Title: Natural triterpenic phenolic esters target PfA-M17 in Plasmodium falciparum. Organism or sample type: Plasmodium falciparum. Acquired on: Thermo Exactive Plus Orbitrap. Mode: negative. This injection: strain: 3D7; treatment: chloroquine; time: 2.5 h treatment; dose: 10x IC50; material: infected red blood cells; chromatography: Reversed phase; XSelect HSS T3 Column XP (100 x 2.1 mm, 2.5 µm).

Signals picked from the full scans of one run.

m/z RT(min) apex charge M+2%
287.049 3.73 7.3e6 - -
137.040 3.73 6.1e6 - -
88.040 3.73 5.8e6 1 1
132.030 3.74 2.5e8 1 -
133.033 3.77 8.8e6 1 -
287.049 3.78 6.5e6 - -
132.030 3.87 1.2e8 - -
132.030 4.14 8.2e6 - -
87.045 4.39 5.6e6 - -
445.052 4.68 2.0e7 1 3
87.045 4.71 5.6e6 - -
318.174 4.80 2.0e7 1 32
378.195 4.80 7.8e6 1 33
195.050 5.20 5.1e7 1 1
241.011 5.34 9.6e6 1 -
247.093 5.38 6.6e6 1 1
194.946 5.82 1.3e8 - -
194.946 5.86 1.7e8 - -
194.946 5.91 2.0e8 - -
176.935 5.91 4.5e7 - -
488.876 5.98 1.1e7 - -
194.946 6.00 2.8e8 - -
176.935 6.01 7.8e7 - -
96.969 6.04 5.5e8 - -
96.969 6.06 6.1e8 - -
194.946 6.06 2.3e8 - -
96.969 6.07 6.0e8 - -
87.045 6.08 5.7e6 - -
96.969 6.09 6.6e8 - -
96.969 6.10 6.7e8 - -
87.045 6.10 7.0e6 - -
96.969 6.12 7.0e8 - -
194.946 6.12 2.5e8 - -
176.935 6.12 9.2e7 - -
96.969 6.15 7.2e8 - -
96.969 6.18 7.3e8 - -
194.946 6.18 2.7e8 - -
96.969 6.21 7.6e8 1 1
87.045 6.21 6.3e6 - -
96.969 6.25 7.5e8 1 1
194.946 6.25 2.8e8 - -
96.971 6.28 1.4e7 - -
164.071 6.31 1.2e7 - -
87.045 6.31 6.9e6 - -
96.969 6.32 7.5e8 1 -
176.935 6.33 1.0e8 - -
194.949 6.33 5.8e6 - -
262.048 6.34 5.7e6 1 2
164.071 6.35 1.7e7 1 -
98.973 6.35 5.7e6 - -
96.969 6.37 7.6e8 - -
87.045 6.37 6.6e6 - -
176.935 6.38 1.0e8 - -
96.969 6.40 7.1e8 - -
98.973 6.41 5.8e6 - -
96.969 6.42 7.1e8 - -
176.935 6.42 1.0e8 - -
96.969 6.43 6.9e8 - -
87.045 6.44 6.5e6 - -
96.969 6.45 6.5e8 - -
96.969 6.48 7.0e8 - -
87.045 6.49 6.7e6 - -
96.969 6.50 6.9e8 - -
87.045 6.50 6.9e6 - -
96.969 6.51 7.1e8 - -
194.946 6.51 3.2e8 - -
96.969 6.53 6.6e8 - -
96.969 6.56 6.3e8 - -
194.942 6.58 6.2e6 - -
96.969 6.59 6.0e8 - -
96.969 6.60 6.0e8 - -
96.969 6.61 6.1e8 - -
176.935 6.61 7.4e7 - -
87.045 6.61 6.7e6 - -
96.969 6.66 6.1e8 - -
176.935 6.66 7.2e7 - -
87.045 6.66 6.2e6 - -
194.946 6.67 3.1e8 1 2
96.969 6.68 5.6e8 - -
96.969 6.69 5.7e8 - -
87.045 6.70 6.8e6 - -
96.969 6.73 5.5e8 - -
194.946 6.73 3.1e8 - -
96.969 6.74 5.4e8 - -
292.923 6.74 1.6e8 - -
390.900 6.74 3.7e7 - -
96.969 6.78 5.0e8 - -
87.045 6.81 6.5e6 - -
96.969 6.82 4.5e8 - -
87.045 6.83 5.8e6 - -
96.969 6.85 4.4e8 - -
96.969 6.88 4.0e8 - -
96.969 6.89 4.0e8 - -
87.045 6.91 6.8e6 - -
96.969 6.93 3.6e8 - -
96.969 7.01 3.3e8 - -
259.022 7.01 2.2e7 - -
87.045 7.02 6.6e6 - -
356.999 7.03 1.1e7 - -
96.969 7.05 2.2e8 - -
96.969 7.07 2.2e8 - -
87.045 7.09 5.9e6 - -
96.969 7.11 1.8e8 - -
87.045 7.16 6.0e6 - -
96.969 7.20 1.8e8 - -
96.969 7.21 1.6e8 - -
96.969 7.25 1.8e8 1 -
96.969 7.32 1.8e8 - -
87.045 7.32 6.5e6 - -
87.045 7.38 6.5e6 - -
96.969 7.40 1.5e8 - -
96.969 7.44 8.8e7 - -
96.969 7.48 7.4e7 - -
87.045 7.48 5.9e6 - -
387.009 7.48 5.8e6 1 3
289.032 7.49 1.4e7 1 2
96.969 7.53 4.5e7 - -
259.022 7.54 1.3e7 1 -
304.114 7.55 7.7e6 1 1
229.011 7.58 8.3e6 1 2
200.097 7.66 8.9e6 - -
132.946 7.68 7.5e6 - -
96.969 7.72 1.7e7 - -
200.097 7.72 1.4e7 1 65
268.983 7.76 6.4e6 1 2
214.113 7.76 5.9e6 1 70
171.006 7.77 8.9e7 1 1
197.808 7.77 1.2e7 1 40
195.811 7.77 1.0e7 - -
89.024 7.83 6.5e6 1 -
89.024 7.85 2.6e7 1 -
89.024 7.87 6.1e7 1 1
184.001 7.88 1.1e7 1 1
89.024 7.89 9.2e7 1 1
146.045 7.89 1.3e7 1 1
89.024 7.90 9.3e7 1 1
89.024 7.91 9.7e7 1 1
89.024 7.96 3.3e7 - -
256.160 8.10 3.6e7 1 67
200.097 8.17 7.4e6 - -
128.035 8.20 1.7e7 1 -
87.045 8.22 5.7e6 - -
128.035 8.24 4.6e7 1 1
87.045 8.26 5.8e6 - -
200.097 8.28 9.2e6 1 68
87.045 8.29 6.0e6 - -
141.017 8.41 6.0e6 - -
141.017 8.45 6.4e6 - -
203.082 8.48 6.4e6 1 1
141.017 8.57 7.4e6 - -
141.017 8.59 7.5e6 - -
87.045 8.64 7.0e6 - -
306.076 8.71 1.7e8 1 4
613.159 8.71 8.6e6 1 7
87.045 8.76 7.3e6 - -
141.017 8.81 9.0e6 - -
141.017 8.89 1.2e7 - -
87.045 8.91 7.7e6 - -
87.045 8.99 7.8e6 - -
141.017 9.00 1.5e7 - -
141.017 9.09 1.5e7 - -
87.045 9.12 7.6e6 - -
141.017 9.16 1.2e7 - -
146.966 9.17 6.7e6 - -
124.984 9.24 1.7e7 1 1
146.966 9.29 1.1e7 1 -
317.057 9.35 6.2e6 1 4
155.009 9.38 6.7e6 1 1
141.017 9.42 1.8e7 - -
103.040 9.42 6.9e6 - -
87.045 9.47 8.8e6 - -
141.017 9.49 2.0e7 1 -
103.040 9.49 7.1e6 1 -
87.008 9.50 7.3e6 1 -
141.017 9.56 1.3e7 - -
249.055 9.60 7.7e6 1 7
662.101 9.84 5.4e7 1 5
662.602 9.84 8.4e6 1 -
141.017 9.90 6.8e6 - -
214.181 9.92 1.1e7 1 -
141.017 10.06 1.4e7 - -
323.028 10.10 5.6e7 1 2
214.181 10.16 4.0e7 1 1
317.057 10.19 2.7e7 1 4
217.003 10.22 1.1e7 - -
141.017 10.26 8.8e6 - -
261.038 10.28 3.9e7 1 2
347.039 10.29 1.7e7 1 2
217.003 10.34 1.1e7 - -
217.003 10.39 1.1e7 - -
141.017 10.39 1.1e7 - -
214.181 10.46 1.0e7 - -
214.181 10.61 1.4e7 - -
141.017 10.78 8.8e6 - -
117.019 10.93 5.9e7 1 1
117.019 10.96 6.5e7 1 -
214.181 11.05 2.1e7 - -
177.076 11.10 7.0e6 - -
214.181 11.11 2.3e7 1 -
214.181 11.17 2.5e7 - -
141.017 11.22 6.7e6 - -
214.181 11.30 3.2e7 1 -
233.103 11.33 6.6e6 - -
141.017 11.38 6.8e6 - -
346.055 11.40 1.6e7 1 1
233.103 11.40 8.7e6 - -
214.181 11.43 3.3e7 1 -
169.048 11.49 8.5e6 - -
169.048 11.64 1.5e7 - -
261.072 11.70 7.5e6 1 1
346.125 11.73 9.7e6 1 1
247.057 11.82 8.5e6 1 1
233.103 11.85 2.4e7 1 1
169.048 11.85 1.6e7 - -
261.134 11.88 1.3e7 1 1
218.139 11.88 5.8e6 - -
132.030 11.95 3.2e7 1 1
175.036 11.96 1.3e8 1 1
351.079 11.96 1.0e7 1 2
132.030 11.97 2.5e7 1 1
214.181 12.00 1.3e7 - -
173.082 12.01 1.2e7 - -
177.076 12.01 6.8e6 - -
173.082 12.03 1.3e7 1 -
261.134 12.04 1.2e7 - -
218.139 12.04 7.2e6 - -
169.048 12.10 1.8e7 1 1
214.181 12.10 1.6e7 - -
173.081 12.10 1.3e7 - -
177.076 12.10 7.3e6 1 -
197.079 12.10 6.6e6 1 2
246.171 12.10 6.3e6 1 -
218.139 12.11 7.7e6 1 -
133.014 12.13 5.9e6 - -
247.057 12.16 1.3e7 1 1
133.014 12.18 7.5e7 1 3
115.003 12.18 7.3e6 1 -
133.014 12.20 1.8e8 - -
115.004 12.23 1.9e7 1 1
134.017 12.23 1.3e7 1 -
133.014 12.24 3.3e8 1 1
115.003 12.25 2.3e7 1 1
134.017 12.25 1.5e7 - -
133.014 12.26 3.2e8 1 1
133.014 12.29 2.7e8 - -
169.048 12.29 8.2e6 - -
115.003 12.30 2.0e7 - -
191.092 12.32 1.2e7 - -
169.048 12.32 1.2e7 - -
528.267 12.33 1.2e7 1 4
147.030 12.34 2.3e7 1 1
147.030 12.36 2.0e7 1 1
246.170 12.37 5.7e6 - -
133.014 12.40 1.8e7 - -
169.048 12.40 1.4e7 - -
218.139 12.40 7.9e6 - -
191.092 12.41 3.1e7 - -
214.181 12.45 1.6e7 - -
218.139 12.45 8.3e6 - -
141.017 12.45 5.7e6 - -
191.092 12.47 4.5e7 - -
138.056 12.48 1.2e7 1 -
169.048 12.52 1.2e7 - -
191.092 12.53 5.6e7 1 1
191.092 12.56 5.8e7 1 -
141.017 12.62 6.4e6 - -
261.072 12.71 5.2e7 1 1
275.088 12.72 9.9e6 1 1
188.056 12.74 6.7e6 1 1
214.181 12.75 1.3e7 - -
231.062 12.75 9.7e6 1 1
245.077 12.75 6.8e6 1 1
233.103 12.76 6.1e6 - -
191.092 12.79 8.7e6 - -
214.181 12.80 1.3e7 1 -
233.103 12.80 6.4e6 1 -
191.092 12.90 8.6e6 - -
173.081 12.90 5.6e6 - -
145.014 12.91 3.1e7 1 1
214.181 12.95 1.0e7 - -
173.081 12.95 7.2e6 - -
191.092 12.98 8.4e6 - -
611.143 13.05 7.5e7 1 7
305.068 13.05 4.1e7 2 -
169.048 13.15 5.8e6 - -
214.181 13.16 1.3e7 - -
191.092 13.16 1.0e7 - -
214.181 13.20 1.4e7 1 -
259.129 13.20 9.4e6 1 20
338.066 13.22 9.6e6 1 4
354.061 13.26 8.4e6 1 4
191.020 13.26 7.7e6 - -
191.092 13.31 8.0e7 1 -
191.020 13.31 5.8e7 1 -
191.091 13.34 8.8e7 1 1
191.020 13.34 7.2e7 1 1
246.061 13.37 6.8e6 1 2
228.196 13.38 2.1e7 1 1
190.054 13.38 1.3e7 1 3
402.010 13.38 6.4e6 1 2
275.017 13.52 1.6e7 1 2
191.092 13.55 1.5e7 - -
338.988 13.59 4.2e7 1 3
368.999 13.59 6.4e6 1 3
184.985 13.60 6.7e7 - -
565.046 13.60 4.8e7 1 4
191.019 13.60 2.8e7 - -
156.946 13.60 8.9e6 - -
232.046 13.60 5.7e6 1 -
370.978 13.61 2.3e7 1 3
514.952 13.61 1.0e7 1 3
232.046 13.62 8.6e6 1 1
360.949 13.64 3.0e7 1 3
174.956 13.65 5.9e8 1 1
156.946 13.66 4.0e7 1 -
298.069 13.66 1.0e7 - -
350.920 13.67 2.7e8 1 2
702.847 13.67 2.8e7 1 4
173.009 13.67 2.1e7 - -
878.810 13.67 6.1e6 1 4
526.883 13.68 1.0e8 1 4
156.946 13.68 4.4e7 - -
606.073 13.68 1.4e7 1 5
298.069 13.70 2.9e7 1 1
474.033 13.70 1.8e7 1 3
246.061 13.73 5.2e7 1 1
191.092 13.73 8.0e6 - -
173.009 13.74 5.0e7 1 -
191.019 13.81 2.0e7 - -
156.946 13.82 2.0e7 - -
402.994 13.85 1.2e7 1 2
166.975 13.87 1.8e7 - -
156.946 13.87 1.5e7 - -
264.942 13.88 2.0e7 1 5
194.927 13.91 3.2e7 1 9
272.924 13.92 4.0e7 1 5
448.887 13.92 1.2e7 1 4
174.956 13.96 2.0e8 - -
173.082 13.96 4.6e7 1 -
191.092 13.97 1.3e7 1 -
156.946 13.97 1.4e7 - -
155.071 14.00 2.4e7 - -
214.181 14.01 1.1e7 - -
171.066 14.01 7.4e6 1 -
191.019 14.02 1.5e7 - -
175.096 14.03 1.3e7 - -
156.946 14.03 1.1e7 - -
155.071 14.04 4.3e7 1 1
422.087 14.04 6.1e6 1 5
214.181 14.05 1.4e7 - -
175.097 14.07 1.4e7 1 1
426.021 14.13 4.4e7 1 2
145.087 14.13 2.2e7 - -
601.985 14.13 1.2e7 1 4
276.988 14.14 4.6e7 1 2
145.087 14.16 2.3e7 1 1
174.956 14.20 9.5e7 - -
143.035 14.20 1.0e7 1 1
143.035 14.22 1.1e7 1 1
174.956 14.24 8.8e7 - -
305.044 14.25 4.8e7 1 4
173.082 14.25 7.2e6 - -
191.092 14.25 5.6e6 - -
214.181 14.36 5.8e6 - -
320.062 14.42 1.1e7 1 2
305.044 14.48 8.1e7 1 4
232.155 14.65 1.3e7 1 1
159.102 14.69 5.1e7 - -
157.087 14.69 4.8e7 1 1
157.087 14.71 4.7e7 1 -
121.029 14.72 1.1e7 1 -
157.087 14.73 3.4e7 - -
159.102 14.76 1.7e8 1 1
319.212 14.76 6.7e6 1 -
165.019 14.77 7.8e6 1 -
145.087 14.80 2.3e7 - -
155.071 14.80 9.2e6 - -
145.087 14.83 4.1e7 1 1
145.087 14.85 3.7e7 1 1
174.956 14.87 4.6e7 - -
155.071 14.87 3.1e7 1 1
111.081 14.90 1.3e7 - -
173.082 14.92 7.2e7 1 -
144.066 14.92 7.6e6 1 1
288.181 14.94 1.0e7 - -
173.082 14.95 8.3e7 1 1
111.081 14.95 1.5e7 1 -
174.085 14.95 7.2e6 1 -
288.181 14.98 1.6e7 - -
481.976 14.99 5.8e7 1 3
465.982 15.00 8.7e6 1 3
288.181 15.02 1.9e7 1 1
174.956 15.04 3.9e7 - -
175.097 15.05 8.2e6 - -
264.951 15.08 3.4e8 1 2
175.097 15.08 9.5e6 1 1
166.975 15.10 1.1e7 1 1
530.910 15.10 9.6e7 1 4
440.915 15.10 1.7e7 - -
264.951 15.11 5.5e8 1 2
